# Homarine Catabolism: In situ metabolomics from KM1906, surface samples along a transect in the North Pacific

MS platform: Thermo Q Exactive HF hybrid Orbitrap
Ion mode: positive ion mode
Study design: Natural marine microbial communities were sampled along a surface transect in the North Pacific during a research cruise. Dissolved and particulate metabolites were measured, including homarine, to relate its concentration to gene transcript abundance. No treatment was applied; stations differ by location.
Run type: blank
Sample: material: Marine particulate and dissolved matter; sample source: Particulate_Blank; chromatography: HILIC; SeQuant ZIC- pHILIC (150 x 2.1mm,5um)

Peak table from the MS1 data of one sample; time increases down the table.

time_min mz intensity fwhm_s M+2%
2.02 246.207 7.1e4 12 -
2.02 301.115 5.1e4 11 -
2.02 248.186 4.9e4 12 -
2.02 325.081 3.4e4 23 -
2.02 151.092 3.0e4 6 -
2.02 284.206 3.0e4 9 -
2.04 269.143 3.8e4 10 -
2.05 95.050 4.0e4 13 -
2.05 257.153 3.0e4 18 -
2.08 152.128 5.3e4 7 -
2.10 143.058 3.3e4 6 -
2.10 344.207 3.2e4 12 -
2.10 307.118 2.6e4 5 -
2.10 142.086 2.6e4 8 -
2.10 258.170 2.4e4 17 -
2.12 226.144 1.0e5 8 -
2.12 343.296 1.0e5 127 -
2.12 160.133 5.5e4 8 -
2.13 240.181 3.9e4 5 -
2.13 334.310 2.7e4 37 -
2.13 177.112 2.7e4 6 -
2.13 155.118 2.6e4 54 -
2.13 235.913 2.4e4 11 -
2.15 94.546 7.8e4 20 -
2.16 189.114 5.7e4 39 -
2.16 170.154 2.8e4 59 -
2.16 212.212 2.7e4 29 -
2.16 210.106 2.4e4 5 -
2.18 216.160 7.6e4 6 -
2.18 346.223 5.5e4 17 -
2.18 261.217 4.7e4 6 -
2.18 184.105 4.0e4 9 -
2.18 198.053 3.1e4 4 -
2.18 302.114 3.1e4 7 -
2.19 181.026 1.0e5 6 -
2.19 198.149 9.3e4 7 -
2.19 135.081 3.8e4 29 -
2.19 138.066 3.2e4 22 -
2.19 138.091 3.0e4 26 -
2.21 137.096 1.0e5 21 -
2.21 368.426 8.9e4 19 -
2.21 155.107 4.7e4 17 -
2.22 316.285 3.2e4 15 -
2.22 111.081 2.7e4 54 -
2.22 340.394 2.5e4 14 -
2.22 306.181 2.4e4 13 -
2.22 266.139 2.4e4 16 -
2.24 261.121 1.0e5 6 -
2.24 123.081 8.8e4 16 -
2.24 271.159 8.8e4 5 -
2.24 282.170 6.8e4 60 -
2.24 95.086 6.6e4 53 -
2.24 169.086 6.3e4 8 -
2.24 362.254 6.0e4 4 -
2.24 232.155 5.2e4 6 -
2.24 315.158 4.8e4 6 -
2.24 117.070 4.2e4 21 -
2.24 269.159 4.2e4 4 -
2.24 278.139 4.1e4 8 -
2.24 251.128 4.0e4 3 -
2.24 262.165 3.8e4 7 -
2.24 133.086 3.7e4 6 -
2.24 201.112 3.6e4 11 -
2.24 187.097 3.6e4 5 -
2.24 129.070 3.5e4 26 -
2.24 268.155 3.5e4 146 -
2.24 321.158 3.5e4 5 -
2.24 114.055 3.4e4 8 -
2.24 121.065 3.3e4 14 -
2.24 258.279 3.2e4 13 -
2.24 204.123 3.2e4 4 -
2.24 97.065 3.1e4 31 -
2.24 256.166 3.1e4 6 -
2.24 342.203 3.0e4 9 -
2.24 193.134 2.9e4 64 -
2.24 212.128 2.8e4 11 -
2.24 127.076 2.8e4 64 -
2.24 181.086 2.5e4 8 -
2.26 230.248 1.0e5 27 -
2.26 132.066 9.2e4 4 -
2.26 328.165 7.6e4 6 -
2.26 105.070 6.8e4 9 -
2.26 184.133 6.6e4 4 -
2.26 202.144 5.6e4 6 -
2.26 231.124 5.1e4 6 -
2.26 270.134 4.7e4 6 -
2.26 166.086 4.4e4 7 -
2.26 110.060 4.4e4 19 -
2.26 244.264 4.3e4 35 -
2.26 156.102 4.2e4 6 -
2.26 210.113 4.0e4 6 -
2.26 154.086 3.8e4 25 -
2.26 248.164 3.5e4 7 -
2.26 285.626 3.5e4 6 -
2.26 228.123 3.5e4 9 -
2.26 242.160 3.4e4 7 -
2.26 107.086 3.4e4 63 -
2.26 292.212 3.4e4 8 -
2.26 147.055 3.1e4 14 -
2.26 171.102 2.9e4 19 -
